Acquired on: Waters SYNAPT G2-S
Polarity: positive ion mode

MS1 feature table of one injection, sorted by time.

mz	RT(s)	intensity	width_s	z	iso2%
99.979	100	1.6e2	3	-	-
139.050	100	7.4e1	2	-	-
149.023	101	3.0e2	3	-	-
170.128	101	2.0e2	3	-	-
136.932	101	2.5e2	2	-	-
126.078	101	1.2e2	2	-	-
158.912	101	7.3e1	2	-	-
159.057	102	1.0e2	1	-	-
142.035	102	1.5e2	2	-	-
380.119	102	1.4e2	2	-	-
121.040	102	9.0e1	2	-	-
111.092	102	1.7e2	4	-	-
125.025	102	1.3e2	1	-	-
175.054	102	8.2e1	3	-	-
84.000	102	2.7e2	1	-	-
102.968	102	1.4e2	1	-	-
144.929	102	1.4e2	1	-	-
768.128	103	2.1e2	3	-	-
122.061	103	2.7e2	1	-	-
214.954	103	3.4e2	2	-	-
760.231	103	7.9e1	2	-	-
158.996	105	9.5e1	3	-	-
88.076	105	8.5e1	3	-	-
126.022	105	2.5e2	4	-	-
197.129	106	2.1e2	1	-	-
99.980	106	1.2e2	6	-	-
105.034	106	1.1e2	6	-	-
143.020	106	1.2e2	1	-	-
150.114	106	3.6e2	1	-	-
84.996	106	1.8e2	3	-	-
104.992	106	1.5e2	1	-	-
195.122	106	7.9e1	2	-	-
198.976	106	1.1e2	7	-	-
101.009	106	2.6e2	5	-	-
119.086	107	6.7e1	2	-	-
171.151	107	2.5e2	3	-	-
125.027	107	1.8e2	3	-	-
151.040	107	4.9e1	2	-	-
170.096	108	2.2e2	2	-	-
182.191	108	1.3e2	4	-	-
365.109	108	1.1e2	3	-	-
157.045	109	3.2e2	1	-	-
126.079	109	6.5e1	2	-	-
240.989	109	2.5e2	3	-	-
159.117	109	1.3e2	9	-	-
429.040	110	1.5e2	3	-	-
768.134	110	9.9e1	2	-	-
129.103	110	8.1e1	10	-	-
403.538	111	1.2e2	7	-	-
142.035	111	1.1e2	4	-	-
121.040	111	9.4e1	3	-	-
240.986	111	4.1e2	3	-	-
157.043	111	3.1e2	2	-	-
197.129	111	2.2e2	4	-	-
181.109	111	1.2e2	4	-	-
150.113	111	3.5e2	2	-	-
136.931	112	3.3e2	2	-	-
158.997	112	1.2e2	4	-	-
261.125	112	1.7e2	3	-	-
125.026	112	1.9e2	4	-	-
219.056	112	1.6e2	3	-	-
508.001	112	1.3e2	13	-	-
768.120	113	3.7e2	6	-	-
210.112	113	1.6e2	2	-	-
105.034	113	1.0e2	7	-	-
159.060	113	2.0e2	5	-	-
338.968	113	1.8e2	2	-	-
183.112	114	3.7e2	2	-	-
769.123	114	1.5e2	2	-	-
126.079	114	1.2e2	2	-	-
429.037	114	1.9e2	6	-	-
83.999	114	1.3e2	4	-	-
264.934	115	6.0e1	6	-	-
384.566	115	3.6e2	4	-	-
149.023	115	2.5e2	4	-	-
158.013	115	2.1e2	5	-	-
155.116	115	1.6e2	3	-	-
136.076	115	6.8e1	4	-	-
158.998	117	1.8e2	7	-	-
172.942	119	1.4e2	11	-	-
111.092	119	3.7e2	4	-	-
132.103	119	1.8e2	12	-	-
759.228	119	1.4e2	6	-	-
261.127	120	1.2e2	5	-	-
84.996	120	2.8e2	2	-	-
157.044	120	2.3e2	2	-	-
384.563	121	4.1e2	3	-	-
149.024	121	2.8e2	3	-	-
125.026	121	1.3e2	3	-	-
133.064	121	7.8e1	3	-	-
183.115	122	2.8e2	3	-	-
507.999	122	2.4e2	4	-	-
281.100	122	1.3e2	3	-	-
214.956	122	2.8e2	3	-	-
517.692	122	1.7e2	5	-	-
170.096	122	2.1e2	7	-	-
769.126	122	1.6e2	10	-	-
122.061	122	1.4e2	2	-	-
262.982	122	1.2e2	2	-	-
139.052	123	1.4e2	1	-	-
